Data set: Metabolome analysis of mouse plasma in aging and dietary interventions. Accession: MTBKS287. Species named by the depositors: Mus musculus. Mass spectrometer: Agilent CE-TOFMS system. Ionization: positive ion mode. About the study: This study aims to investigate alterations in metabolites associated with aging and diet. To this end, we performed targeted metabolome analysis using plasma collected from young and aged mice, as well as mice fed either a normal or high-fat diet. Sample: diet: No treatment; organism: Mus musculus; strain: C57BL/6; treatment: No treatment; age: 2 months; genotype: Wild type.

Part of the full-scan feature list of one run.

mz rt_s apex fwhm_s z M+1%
65.808 10 1.2e4 6 - -
193.987 10 5.0e3 5 - -
67.021 11 3.3e3 5 - -
201.112 12 2.3e3 14 - -
153.031 12 6.1e3 5 - -
425.220 12 5.9e3 5 - -
182.033 13 2.9e3 29 - -
67.503 13 2.3e3 5 - -
179.023 15 2.2e3 9 - -
66.742 16 3.9e3 7 - -
64.923 16 2.4e3 7 - -
153.035 17 5.7e3 7 - -
66.851 17 3.5e3 7 - -
66.973 18 3.2e3 6 - -
153.031 19 6.0e3 6 - -
97.172 19 4.0e3 19 - -
67.026 19 3.2e3 8 - -
135.028 19 3.0e3 7 - -
193.988 20 2.7e3 7 - -
425.213 20 6.3e3 14 - -
68.072 20 2.7e3 9 - -
267.228 20 2.2e3 8 - -
66.196 22 9.7e3 7 - -
69.000 23 5.0e3 5 - -
125.039 23 3.2e3 149 - -
66.230 24 8.1e3 18 - -
116.986 24 4.3e3 16 - -
87.080 24 2.6e3 11 - -
68.017 25 4.1e3 8 - -
165.021 25 2.7e3 11 - -
66.512 26 5.1e3 11 - -
117.010 26 2.8e3 13 - -
425.220 27 6.6e3 4 - -
153.035 27 6.0e3 17 - -
162.991 28 3.4e3 7 - -
67.257 28 2.6e3 6 - -
201.112 29 2.4e3 11 - -
97.172 30 4.4e3 27 - -
67.380 31 2.4e3 13 - -
83.150 32 2.7e3 29 - -
107.069 33 4.0e3 35 - -
87.046 33 2.4e3 9 - -
425.213 34 6.7e3 15 - -
64.020 35 2.9e3 9 - -
66.663 36 4.2e3 7 - -
66.029 36 8.7e3 6 - -
197.224 36 2.5e3 7 - -
385.291 36 2.3e3 5 - -
425.220 37 6.4e3 5 - -
67.025 38 3.4e3 13 - -
135.028 41 2.7e3 23 - -
165.002 44 4.0e3 23 - -
67.356 45 2.4e3 5 - -
68.072 45 2.4e3 6 - -
153.031 46 6.4e3 15 - -
251.073 46 2.4e3 20 - -
68.022 46 4.3e3 23 - -
182.038 48 2.6e3 12 - -
135.028 50 3.0e3 4 - -
67.002 50 3.1e3 4 - -
66.196 51 1.2e4 5 - -
66.418 52 5.8e3 4 - -
162.996 52 3.2e3 21 - -
67.351 52 2.5e3 5 - -
135.024 54 3.0e3 5 - -
65.916 56 9.7e3 4 - -
107.069 56 4.0e3 8 - -
162.991 56 3.5e3 6 - -
67.171 56 3.4e3 9 - -
385.298 56 2.4e3 7 - -
425.213 56 6.8e3 39 1 26
117.006 56 2.6e3 3 - -
116.986 57 3.9e3 45 - -
66.253 58 7.5e3 7 - -
192.987 58 3.5e3 11 - -
66.230 58 8.3e3 9 - -
97.171 60 3.4e3 6 - -
67.508 60 2.4e3 7 - -
64.016 61 2.8e3 9 - -
83.150 61 2.5e3 22 - -
67.385 62 2.6e3 5 - -
65.991 62 8.9e3 7 - -
107.073 62 4.0e3 12 - -
197.224 62 2.3e3 5 - -
385.291 63 2.5e3 21 - -
162.991 64 3.4e3 12 - -
67.479 64 2.3e3 5 - -
97.172 68 3.4e3 13 - -
64.020 68 2.7e3 36 - -
117.010 68 2.6e3 11 - -
66.672 69 4.3e3 5 - -
101.009 70 2.3e3 13 - -
251.079 70 2.2e3 6 - -
67.309 71 2.6e3 5 - -
165.013 71 2.4e3 4 - -
87.077 71 2.4e3 13 - -
51.106 72 2.4e3 104 - -
197.224 72 2.3e3 12 - -
55.037 72 1.0e4 9 - -
164.984 72 3.2e3 4 - -
67.026 72 3.0e3 5 - -
457.346 72 2.6e3 11 - -
66.550 73 4.8e3 9 - -
192.981 73 2.6e3 4 - -
267.229 74 2.4e3 39 - -
297.246 74 2.7e3 7 - -
66.460 75 5.6e3 5 - -
66.606 75 4.4e3 5 - -
182.033 76 3.4e3 148 - -
135.028 76 2.9e3 17 - -
68.022 77 3.9e3 9 - -
162.996 77 3.3e3 4 - -
251.073 77 2.4e3 21 - -
429.320 78 2.3e3 28 - -
165.003 78 3.5e3 5 - -
192.994 79 2.4e3 5 - -
67.295 82 2.6e3 6 - -
67.422 82 2.3e3 5 - -
66.729 82 4.0e3 7 - -
197.229 83 2.3e3 27 - -
66.029 84 8.9e3 5 - -
135.028 84 3.0e3 5 - -
87.080 84 2.6e3 4 - -
162.996 85 3.3e3 7 - -
67.314 86 2.7e3 6 - -
97.172 86 3.5e3 7 - -
83.149 86 2.6e3 24 - -
68.023 87 4.0e3 7 - -
66.748 87 4.0e3 7 - -
65.949 88 9.5e3 4 - -
66.277 88 7.2e3 6 - -
135.024 88 3.1e3 3 - -
117.010 88 2.6e3 9 - -
201.112 88 2.4e3 64 - -
165.063 89 6.3e3 109 - -
66.390 89 6.1e3 9 - -
66.983 89 3.1e3 8 - -
68.017 90 4.2e3 15 - -
69.000 90 4.7e3 5 - -
165.003 91 3.2e3 7 - -
385.291 91 2.6e3 45 - -
68.072 91 2.6e3 5 - -
64.793 91 2.2e3 8 - -
66.522 92 4.9e3 6 - -
116.986 92 4.0e3 9 - -
107.073 93 3.6e3 13 - -
135.028 93 2.6e3 7 - -
161.059 94 3.7e3 10 - -
457.346 94 2.4e3 5 - -
66.606 94 4.5e3 7 - -
297.246 96 2.5e3 6 - -
164.984 96 2.7e3 5 - -
165.014 96 2.4e3 5 - -
66.776 97 3.7e3 7 - -
161.054 98 3.7e3 9 - -
134.039 98 2.8e3 82 - -
369.301 99 4.7e3 286 - -
65.940 100 9.3e3 6 - -
66.230 100 8.3e3 14 - -
297.239 100 3.0e3 71 - -
117.010 100 2.5e3 5 - -
66.851 101 3.5e3 6 - -
64.016 101 2.8e3 13 - -
68.076 101 2.7e3 7 - -
66.024 102 8.7e3 8 - -
135.028 102 3.0e3 17 - -
251.073 102 2.3e3 18 - -
164.991 103 3.3e3 5 - -
87.077 103 2.5e3 9 - -
107.073 104 3.6e3 11 - -
165.021 105 2.7e3 5 - -
135.024 106 2.9e3 9 - -
67.361 107 2.4e3 5 - -
377.330 108 3.1e3 119 - -
153.035 108 6.4e3 8 - -
425.213 108 6.4e3 33 - -
165.003 108 3.3e3 3 - -
67.290 109 2.7e3 4 - -
67.219 110 3.0e3 5 - -
68.022 110 3.9e3 6 - -
66.955 111 3.2e3 9 - -
297.245 111 2.7e3 10 - -
84.959 111 2.2e3 52 - -
67.190 112 3.3e3 6 - -
107.073 114 3.2e3 6 - -
122.059 114 2.3e3 57 - -
161.054 114 3.5e3 5 - -
267.228 114 2.2e3 13 - -
66.908 115 3.4e3 7 - -
87.079 116 2.7e3 66 - -
65.991 116 8.7e3 9 - -
107.069 117 4.1e3 31 - -
162.991 117 3.6e3 16 - -
267.235 117 2.5e3 9 - -
66.974 118 3.0e3 5 - -
67.361 118 2.4e3 9 - -
67.498 118 2.3e3 7 - -
97.172 118 3.6e3 39 - -
67.285 118 2.7e3 7 - -
68.022 120 4.2e3 12 - -
68.072 120 2.6e3 5 - -
197.229 121 2.6e3 63 - -
153.031 122 6.2e3 17 - -
66.851 122 3.6e3 6 - -
67.266 122 2.6e3 9 - -
251.080 122 2.3e3 7 - -
65.911 123 9.8e3 5 - -
93.092 123 4.9e3 6 - -
67.243 123 2.9e3 5 - -
457.353 124 2.9e3 62 - -
97.212 124 2.4e3 9 - -
66.253 124 8.0e3 5 - -
161.054 124 3.8e3 7 - -
385.298 124 2.4e3 7 - -
135.024 126 3.2e3 11 - -
162.996 127 3.2e3 9 - -
117.010 128 2.8e3 31 - -
223.103 130 2.3e3 68 - -
84.961 131 2.4e3 21 - -
153.036 132 6.6e3 37 - -
93.089 132 4.6e3 29 - -
162.991 132 3.8e3 14 - -
66.813 132 3.6e3 8 - -
164.991 132 3.2e3 19 - -
64.017 132 3.0e3 33 - -
297.239 132 3.0e3 15 - -
165.021 132 2.4e3 19 - -
66.005 134 8.4e3 5 - -
51.105 134 2.2e3 4 - -
377.330 135 2.8e3 18 - -
66.230 136 8.3e3 9 - -
425.213 137 6.6e3 10 - -
66.879 139 3.3e3 4 - -
67.493 140 2.2e3 8 - -
65.832 140 1.1e4 4 - -
66.254 140 7.5e3 5 - -
66.851 140 3.7e3 9 - -
107.069 140 3.4e3 5 - -
135.028 141 3.0e3 9 - -
165.014 141 2.8e3 9 - -
165.063 142 6.5e3 27 - -
164.985 142 3.0e3 9 - -
297.239 142 2.6e3 6 - -
68.997 142 5.9e3 62 - -
67.427 142 2.4e3 7 - -
68.076 143 2.6e3 9 - -
65.799 144 1.2e4 7 - -
83.149 144 2.6e3 33 - -
297.245 145 2.5e3 7 - -
162.991 146 4.1e3 5 - -
267.229 146 2.4e3 37 - -
67.394 146 2.3e3 5 - -
67.380 147 2.4e3 9 - -
107.069 148 3.7e3 11 - -
65.963 150 8.9e3 4 - -
67.294 150 2.7e3 3 - -
117.010 150 2.5e3 9 - -
385.291 150 2.5e3 49 - -
66.521 151 5.0e3 5 - -
251.080 151 2.2e3 4 - -
101.009 152 2.4e3 52 - -
66.291 152 7.2e3 5 - -
66.305 153 6.7e3 7 - -
66.432 153 5.6e3 7 - -
66.578 153 4.9e3 5 - -
135.024 154 3.3e3 12 - -
68.021 155 3.9e3 16 - -
425.213 156 6.5e3 13 - -
164.991 156 3.0e3 7 - -
165.021 156 2.6e3 7 - -
66.766 157 3.9e3 5 - -
55.037 158 1.0e4 6 - -
67.219 158 3.0e3 7 - -
84.073 158 2.4e3 6 - -
97.171 158 3.4e3 3 - -
297.239 160 2.5e3 3 - -
66.230 160 8.0e3 17 - -
137.032 160 2.6e3 171 - -
65.818 161 1.2e4 6 - -
162.991 161 4.0e3 15 - -
66.001 162 8.8e3 5 - -
66.282 162 7.0e3 7 - -
93.088 162 4.3e3 13 - -
251.073 162 2.7e3 5 - -
369.295 162 4.2e3 7 - -
67.030 162 3.2e3 5 - -
66.813 163 3.8e3 4 - -
68.022 164 4.2e3 13 - -
134.035 164 2.5e3 5 - -
129.029 164 1.1e4 88 - -
161.054 164 4.2e3 5 - -
97.171 164 3.6e3 9 - -
64.980 164 2.7e3 7 - -
107.069 166 4.2e3 11 - -
66.889 166 3.4e3 5 - -
67.337 168 2.6e3 9 - -
64.016 169 2.9e3 11 - -
267.229 169 2.5e3 23 - -
201.112 169 2.3e3 33 - -
153.036 170 6.3e3 9 - -
66.597 170 4.6e3 7 - -
182.038 170 2.5e3 5 - -
164.985 171 2.5e3 6 - -
165.014 172 2.6e3 6 - -
68.020 173 4.2e3 5 - -
64.020 173 2.8e3 11 - -
297.239 173 2.6e3 11 - -
67.266 173 2.6e3 7 - -
67.446 173 2.2e3 8 - -
153.031 174 6.9e3 17 - -
135.028 174 3.2e3 35 - -
66.578 174 4.5e3 7 - -
55.037 175 1.1e4 12 - -
425.213 175 6.4e3 7 - -
66.738 175 3.9e3 3 - -
107.069 175 3.8e3 6 - -
66.277 176 7.4e3 7 - -
93.092 176 4.5e3 6 - -
162.996 176 3.1e3 21 - -
67.361 176 2.3e3 5 - -
66.206 177 9.4e3 5 - -
67.021 177 3.2e3 5 - -
377.330 178 3.1e3 71 - -
129.029 178 1.0e4 36 - -
117.010 179 2.6e3 12 - -
385.298 180 2.3e3 7 1 32
197.229 180 2.2e3 30 - -
65.912 181 9.6e3 7 - -
68.068 181 2.7e3 21 - -
83.149 181 2.5e3 23 - -
65.991 182 9.1e3 11 - -
66.889 182 3.3e3 6 - -
87.077 182 2.3e3 5 - -
66.484 183 5.1e3 6 - -
297.239 183 2.5e3 5 - -
64.923 184 2.2e3 9 - -
297.245 184 2.6e3 9 - -
67.162 186 3.3e3 3 - -
377.323 186 3.0e3 9 - -
425.213 186 6.6e3 19 - -
153.036 186 6.1e3 3 - -
66.983 188 3.2e3 6 - -
64.016 188 3.0e3 17 - -
97.212 188 2.3e3 5 - -
66.427 188 5.5e3 6 - -
251.073 188 2.5e3 47 - -
66.024 190 8.7e3 6 - -
66.253 190 7.9e3 7 - -
66.672 190 4.1e3 6 - -
67.313 190 2.5e3 5 - -
101.009 190 2.5e3 86 - -
65.897 191 9.9e3 4 - -
457.353 191 2.8e3 35 - -
66.423 192 5.4e3 5 - -
65.963 192 9.2e3 7 - -
66.230 193 8.5e3 7 - -
117.010 194 2.6e3 5 - -
116.986 195 4.6e3 27 - -
135.028 195 3.2e3 29 - -
385.291 195 2.5e3 72 - -
93.088 196 4.5e3 9 - -
162.991 196 4.2e3 5 - -
164.985 196 3.0e3 23 - -
84.961 196 2.4e3 39 - -
64.947 196 2.2e3 5 - -
65.968 196 8.9e3 5 - -
153.031 196 6.5e3 14 - -
67.422 197 2.4e3 7 - -
55.037 198 9.4e3 7 - -
65.902 198 9.8e3 5 - -
66.691 198 4.2e3 10 - -
129.033 199 8.9e3 20 - -
97.171 199 3.6e3 25 - -
297.239 199 3.1e3 7 - -
64.020 199 2.4e3 5 - -
65.991 201 8.6e3 8 - -
162.996 201 3.4e3 7 - -
297.245 201 2.7e3 16 - -
165.021 201 2.5e3 5 - -
66.230 202 7.9e3 3 - -
135.024 203 3.3e3 6 - -
117.010 203 2.4e3 6 - -
66.540 205 4.9e3 3 - -
66.898 205 3.3e3 7 - -
67.285 205 2.6e3 6 - -
55.037 206 9.8e3 4 - -
67.455 206 2.3e3 5 - -
201.112 207 2.4e3 36 - -
129.033 208 9.7e3 6 - -
65.935 208 9.3e3 5 - -
66.024 208 8.9e3 9 - -
161.054 208 3.6e3 7 - -
197.229 208 2.2e3 20 - -
65.987 208 8.6e3 5 - -
425.220 208 6.3e3 15 - -
107.073 208 3.4e3 7 - -
68.997 210 5.4e3 45 - -
117.010 210 2.4e3 5 - -
68.021 210 4.3e3 10 - -
87.077 210 2.4e3 16 - -
